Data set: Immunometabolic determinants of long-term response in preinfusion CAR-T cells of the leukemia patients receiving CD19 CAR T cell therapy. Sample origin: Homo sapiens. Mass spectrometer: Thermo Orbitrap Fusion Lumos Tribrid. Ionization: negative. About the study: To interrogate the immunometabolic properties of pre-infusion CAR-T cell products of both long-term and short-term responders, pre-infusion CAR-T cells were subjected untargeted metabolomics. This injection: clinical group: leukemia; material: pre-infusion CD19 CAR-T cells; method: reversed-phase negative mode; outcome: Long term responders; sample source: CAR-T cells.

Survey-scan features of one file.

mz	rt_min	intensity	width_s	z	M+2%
369.017	7.99	2.1e5	43	-	-
343.020	7.99	2.0e5	64	-	-
433.049	7.99	1.9e5	39	-	-
292.986	7.99	1.7e5	55	-	-
417.037	7.99	1.4e5	56	-	-
359.033	7.99	9.0e4	50	-	-
346.977	7.99	8.4e4	8	-	-
885.552	7.99	8.3e4	21	-	-
457.049	7.99	7.0e4	10	-	-
419.033	8.00	3.6e5	43	-	-
389.006	8.00	3.3e5	72	-	-
375.008	8.00	3.2e5	38	-	-
403.002	8.00	3.1e5	52	-	-
391.021	8.00	1.9e5	37	-	-
301.011	8.00	1.8e5	99	-	-
421.030	8.00	1.7e5	37	-	-
407.033	8.00	1.3e5	54	-	-
129.937	8.00	7.3e4	17	-	-
591.049	8.00	5.7e4	5	-	-
463.060	8.00	5.3e4	3	-	-
382.996	8.01	2.9e5	48	-	-
396.992	8.01	2.5e5	58	-	-
331.020	8.01	1.2e5	61	-	-
377.005	8.02	3.0e5	52	-	-
447.028	8.02	2.9e5	51	-	-
154.064	8.02	1.2e5	2	-	-
393.036	8.02	1.1e5	45	-	-
827.567	8.02	7.1e4	8	-	-
415.002	8.03	3.5e5	52	-	-
368.999	8.03	2.8e5	73	-	-
395.015	8.03	2.5e5	62	-	-
431.033	8.03	2.2e5	40	-	-
383.032	8.03	1.3e5	50	-	-
521.044	8.03	1.2e5	55	-	-
307.117	8.03	9.8e4	2	-	-
336.974	8.03	9.3e4	9	-	-
525.001	8.03	7.3e4	10	-	-
541.052	8.04	7.7e4	37	-	-
187.098	8.04	5.3e4	4	-	-
255.027	8.05	8.7e4	6	-	-
349.011	8.05	2.2e5	78	-	-
126.905	8.05	6.5e4	3	-	-
409.011	8.06	2.6e5	47	-	-
808.312	8.06	2.3e5	6	-	-
313.239	8.06	1.4e5	7	-	-
304.986	8.06	1.3e5	96	-	-
563.036	8.06	5.7e4	5	-	-
451.040	8.07	3.0e5	50	-	-
443.015	8.07	2.6e5	66	-	-
387.008	8.07	2.5e5	47	-	-
389.023	8.07	1.7e5	44	-	-
425.043	8.07	1.0e5	33	-	-
475.059	8.07	8.0e4	21	-	-
357.035	8.07	6.5e4	3	-	-
271.192	8.08	2.1e5	3	-	-
202.119	8.08	1.2e5	7	-	-
378.984	8.08	1.1e5	48	-	-
403.021	8.09	2.9e5	61	-	-
407.014	8.09	2.4e5	48	-	-
445.049	8.09	1.1e5	35	-	-
373.030	8.09	9.6e4	37	-	-
516.994	8.09	5.9e4	5	-	-
367.002	8.10	2.6e5	67	-	-
393.017	8.10	2.5e5	66	-	-
285.208	8.10	2.4e5	3	-	-
427.021	8.10	2.3e5	57	-	-
420.993	8.10	2.2e5	50	-	-
313.010	8.10	2.2e5	39	-	-
443.034	8.10	1.4e5	45	-	-
465.055	8.10	1.3e5	48	-	-
405.036	8.10	8.9e4	20	-	-
204.990	8.10	6.2e4	4	-	-
293.176	8.11	2.7e5	3	-	-
381.017	8.11	2.6e5	51	-	-
413.024	8.11	2.1e5	76	-	-
416.981	8.11	9.8e4	29	-	-
431.052	8.11	7.4e4	28	-	-
392.981	8.12	1.5e5	8	-	-
423.027	8.12	1.4e5	54	-	-
497.061	8.12	9.7e4	46	-	-
116.996	8.12	6.5e4	11	-	-
401.023	8.13	2.4e5	44	-	-
808.285	8.13	1.4e5	6	-	-
154.993	8.14	6.8e4	10	-	-
301.166	8.15	1.1e5	4	-	-
233.155	8.15	8.0e4	2	-	-
118.925	8.15	6.4e4	9	-	-
394.996	8.16	3.4e5	44	-	-
361.011	8.16	3.4e5	60	-	-
413.005	8.16	3.0e5	57	-	-
377.024	8.16	1.9e5	61	-	-
424.987	8.16	1.7e5	48	-	-
403.039	8.16	1.1e5	28	-	-
415.039	8.16	9.7e4	33	-	-
581.007	8.16	7.0e4	6	-	-
507.028	8.17	1.9e5	55	-	-
527.035	8.17	1.5e5	80	-	-
479.071	8.17	6.0e4	3	-	-
435.008	8.18	3.9e5	52	-	-
392.999	8.18	2.8e5	47	-	-
